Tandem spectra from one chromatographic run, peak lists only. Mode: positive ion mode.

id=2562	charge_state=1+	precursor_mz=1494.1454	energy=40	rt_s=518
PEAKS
124.9998/23
184.0730/100
185.0764/6
734.5687/11
735.5721/10
760.5833/10
761.5871/10

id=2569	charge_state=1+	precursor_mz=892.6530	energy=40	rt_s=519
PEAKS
71.0736/4
86.0969/27
124.9998/20
184.0730/100
834.5967/12

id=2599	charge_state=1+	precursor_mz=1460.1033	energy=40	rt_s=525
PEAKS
124.9998/22
184.0731/100
760.5834/41

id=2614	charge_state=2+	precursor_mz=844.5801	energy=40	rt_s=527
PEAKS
123.1169/15
124.9992/5
145.0494/10
159.0640/8
166.1580/3
184.0731/35
202.1071/20
216.1231/18
217.1249/3
228.1229/3
283.2628/20
284.1838/5
284.2637/3
285.1811/7
298.2014/4
324.2166/3
340.3211/21
341.3234/5
737.0161/3
737.5205/4
844.5765/100
1389.9496/2

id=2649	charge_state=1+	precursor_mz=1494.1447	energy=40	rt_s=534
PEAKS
124.9998/21
184.0730/100
734.5688/20
760.5838/20
1494.1442/24

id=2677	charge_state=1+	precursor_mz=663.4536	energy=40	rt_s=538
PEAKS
57.0707/45
91.0547/5
147.1170/4
233.0359/5
251.0461/16
327.0772/100
383.1403/73
439.2015/88
495.2648/52
551.3267/70
607.3904/58
663.4532/16

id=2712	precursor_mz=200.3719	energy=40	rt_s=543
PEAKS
71.0367/38
74.0971/100
110.0686/41

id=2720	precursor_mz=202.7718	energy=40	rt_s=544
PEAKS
53.1602/93
55.9803/98
70.4110/95
84.3161/99
113.3802/99
120.2528/100

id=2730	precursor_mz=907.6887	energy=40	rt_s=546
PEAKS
74.0971/17
116.1436/100
651.5322/6

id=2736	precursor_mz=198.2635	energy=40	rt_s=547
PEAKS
50.8243/51
58.5072/50
58.5803/53
67.0007/58
69.8696/100
94.6140/59
177.1233/72

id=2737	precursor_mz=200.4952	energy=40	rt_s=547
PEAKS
61.3218/100
79.2128/85
107.6779/88
156.2784/89
176.5548/98

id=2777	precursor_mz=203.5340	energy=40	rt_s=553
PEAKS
54.1520/79
54.6830/90
65.4373/79
71.7098/71
128.5861/84
130.4988/79
147.7324/80
179.1293/78
196.5565/100

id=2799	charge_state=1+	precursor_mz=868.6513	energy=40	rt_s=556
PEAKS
86.0969/25
124.9997/19
184.0730/100
810.5959/11

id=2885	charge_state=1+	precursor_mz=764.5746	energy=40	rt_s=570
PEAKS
60.0816/8
102.1280/100

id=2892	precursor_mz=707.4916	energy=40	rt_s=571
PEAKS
70.0109/27
184.0735/100
327.0771/53
362.1207/33
439.2034/35

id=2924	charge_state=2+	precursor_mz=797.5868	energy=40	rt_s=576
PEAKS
124.9997/20
134.1173/21
135.1207/4
170.0575/20
184.0730/100
185.0765/13
341.3047/7
342.3077/7
627.5381/8
628.5368/75

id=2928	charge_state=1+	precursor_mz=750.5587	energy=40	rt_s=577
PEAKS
88.1125/100

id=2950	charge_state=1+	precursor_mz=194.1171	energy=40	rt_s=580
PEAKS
58.0660/21
107.0493/18
135.0438/89
148.1117/5
149.0596/7
176.1069/6
192.0853/4
194.1171/100

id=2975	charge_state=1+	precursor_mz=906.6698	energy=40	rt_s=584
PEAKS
86.0970/30
124.9999/20
184.0731/100
848.6120/13

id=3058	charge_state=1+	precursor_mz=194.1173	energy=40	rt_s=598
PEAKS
58.0659/22
107.0493/16
135.0439/95
194.1172/100

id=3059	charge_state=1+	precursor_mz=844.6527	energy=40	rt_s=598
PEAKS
60.0814/5
71.0736/4
86.0969/31
124.9998/19
184.0730/100
786.5959/7

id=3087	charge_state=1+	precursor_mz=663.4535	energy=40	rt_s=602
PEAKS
57.0707/34
91.0545/5
147.1161/6
251.0461/15
327.0770/100
383.1396/67
439.2021/63
495.2638/57
551.3276/68
607.3906/58
663.4536/16

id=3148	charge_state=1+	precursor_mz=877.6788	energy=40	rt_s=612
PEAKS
67.0550/4
79.0548/4
102.1281/100
184.0730/5
385.2724/26
392.2901/8

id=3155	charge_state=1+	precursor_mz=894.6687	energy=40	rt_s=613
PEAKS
86.0970/31
124.9999/20
184.0731/100
836.6118/14

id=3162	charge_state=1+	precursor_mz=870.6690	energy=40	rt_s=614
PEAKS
86.0969/30
98.9846/5
125.0000/20
184.0731/100
812.6177/13

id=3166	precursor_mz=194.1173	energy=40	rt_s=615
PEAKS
58.0660/28
107.0494/14
134.0960/4
135.0440/83
148.1113/3
176.1063/7
194.1172/100

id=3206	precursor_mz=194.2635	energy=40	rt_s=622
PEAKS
58.0660/24
107.0491/20
134.0957/4
135.0440/100

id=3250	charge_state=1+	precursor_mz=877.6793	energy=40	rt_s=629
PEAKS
67.0548/5
79.0550/5
102.1281/100
184.0735/8
385.2727/33
392.2923/12

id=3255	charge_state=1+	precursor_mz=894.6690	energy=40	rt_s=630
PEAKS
86.0970/29
88.1127/5
98.9846/5
124.9997/22
184.0730/100
666.5526/8
836.6093/14

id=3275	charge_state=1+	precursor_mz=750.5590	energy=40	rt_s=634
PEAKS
88.1126/100
184.0730/6

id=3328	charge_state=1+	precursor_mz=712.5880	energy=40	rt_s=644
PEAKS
52.3400/28
54.7224/29
55.4057/35
56.5539/32
72.4587/33
88.1125/100
102.1274/30
124.6748/26
438.8436/36

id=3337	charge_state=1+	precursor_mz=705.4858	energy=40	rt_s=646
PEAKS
84.0813/100
89.0600/80
284.1204/69
453.7410/62
602.8274/66

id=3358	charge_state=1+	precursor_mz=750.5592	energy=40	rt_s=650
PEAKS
88.1126/100

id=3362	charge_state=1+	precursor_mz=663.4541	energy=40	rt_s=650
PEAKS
57.0708/31
91.0548/5
100.0174/4
105.0702/6
147.1172/7
233.0378/7
251.0473/12
275.9045/5
284.1447/4
288.7152/4
327.0772/100
383.1398/70
439.2018/64
473.9476/5
495.2638/52
551.3276/62
607.3903/56
663.4583/13

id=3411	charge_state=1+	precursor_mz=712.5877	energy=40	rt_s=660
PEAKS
88.1125/100
88.9314/53
139.0945/61
140.8513/54
168.2072/50
187.0738/58
226.8620/68
331.1668/65
649.8135/59

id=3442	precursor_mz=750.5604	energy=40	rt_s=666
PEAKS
88.1126/100

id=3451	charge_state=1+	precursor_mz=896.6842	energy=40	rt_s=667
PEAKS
86.0970/32
124.9999/20
184.0731/100
838.6286/13

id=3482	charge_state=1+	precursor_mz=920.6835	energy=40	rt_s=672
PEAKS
71.0735/5
86.0969/33
98.9846/5
124.9999/23
184.0730/100
862.6302/17

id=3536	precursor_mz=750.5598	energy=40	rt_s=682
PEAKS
88.1125/100

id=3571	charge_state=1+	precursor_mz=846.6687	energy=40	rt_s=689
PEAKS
60.0815/5
71.0735/4
86.0969/30
98.9844/4
124.9999/19
184.0730/100
788.6168/7

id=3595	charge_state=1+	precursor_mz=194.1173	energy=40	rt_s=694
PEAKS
58.0660/22
107.0494/15
134.0953/4
135.0439/95
152.0703/4
176.1066/6
194.1171/100

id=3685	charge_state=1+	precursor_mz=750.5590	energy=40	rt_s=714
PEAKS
88.1126/100

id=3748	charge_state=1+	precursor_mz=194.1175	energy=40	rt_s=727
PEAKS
58.0660/24
107.0497/16
124.0756/4
133.0650/4
134.0961/6
135.0440/88
148.1122/7
152.0704/5
176.1070/5
194.1172/100

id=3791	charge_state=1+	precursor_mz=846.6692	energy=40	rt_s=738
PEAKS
60.0816/4
86.0969/27
124.9999/15
184.0729/100
788.6206/10

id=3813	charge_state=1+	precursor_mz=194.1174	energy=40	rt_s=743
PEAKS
58.0660/19
107.0493/13
133.0646/4
135.0439/82
148.1117/6
176.1070/6
194.1171/100

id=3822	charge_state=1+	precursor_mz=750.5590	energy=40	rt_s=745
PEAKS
88.1126/100

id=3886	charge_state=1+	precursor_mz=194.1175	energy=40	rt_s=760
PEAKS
58.0659/25
107.0494/17
133.0640/5
135.0438/89
148.1119/4
149.0595/5
176.1071/5
194.1170/100

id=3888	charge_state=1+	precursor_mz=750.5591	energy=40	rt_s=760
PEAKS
88.1125/100

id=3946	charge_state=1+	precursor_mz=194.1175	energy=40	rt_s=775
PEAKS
58.0660/17
107.0494/17
124.0759/3
133.0647/4
134.0957/4
135.0439/80
148.1118/6
149.0596/5
152.0705/3
176.1070/7
194.1173/100

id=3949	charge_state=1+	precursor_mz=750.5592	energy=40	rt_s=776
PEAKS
88.1126/100

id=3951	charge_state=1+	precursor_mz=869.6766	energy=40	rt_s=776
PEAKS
86.0969/100
184.0735/68
188.9170/58
192.2409/57
322.6813/71
349.3828/61

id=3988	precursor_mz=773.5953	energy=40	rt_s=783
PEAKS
60.0816/5
86.0969/25
124.9998/18
184.0730/100

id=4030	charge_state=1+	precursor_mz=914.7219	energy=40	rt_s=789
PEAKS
88.1126/100
184.0737/7

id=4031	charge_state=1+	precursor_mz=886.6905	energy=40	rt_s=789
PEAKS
74.0068/58
88.1126/87
184.0728/100
264.0306/57
290.1849/60
402.0597/59
575.8979/70

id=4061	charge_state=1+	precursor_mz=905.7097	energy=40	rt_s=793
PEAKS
79.0548/5
102.1280/100
184.0726/5
385.2726/29
420.3227/12

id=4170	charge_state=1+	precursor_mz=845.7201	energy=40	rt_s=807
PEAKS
60.0816/5
86.0969/27
124.9999/17
184.0730/100

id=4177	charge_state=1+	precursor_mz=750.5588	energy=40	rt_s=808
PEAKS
88.1126/100
184.0730/4

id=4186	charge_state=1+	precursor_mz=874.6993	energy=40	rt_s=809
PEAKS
86.0969/27
124.9998/20
184.0730/100
816.6448/12

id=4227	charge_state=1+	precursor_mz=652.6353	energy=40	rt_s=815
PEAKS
59.0612/100
88.1126/40

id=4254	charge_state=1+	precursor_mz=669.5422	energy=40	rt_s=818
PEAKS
59.0612/50
67.0551/22
88.1126/48
95.0860/23
148.1671/21
284.2658/31
303.1540/19
353.7836/21
669.5394/100

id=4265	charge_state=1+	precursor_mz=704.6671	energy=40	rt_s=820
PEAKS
59.0612/100

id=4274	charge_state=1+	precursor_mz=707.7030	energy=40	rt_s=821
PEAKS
88.1126/100
262.2521/10

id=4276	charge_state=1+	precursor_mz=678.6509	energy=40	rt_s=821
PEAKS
59.0612/100

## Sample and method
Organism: Mus musculus
Instrument: Thermo Q Exactive Plus Orbitrap
Material: heart
Method: positive ion mode, reversed phase C18
Time: 3 days post-surgery
Treatment: sham surgery (control)
Genotype: Fgf21 floxed control (wild type)
This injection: surgery: Sham
Study: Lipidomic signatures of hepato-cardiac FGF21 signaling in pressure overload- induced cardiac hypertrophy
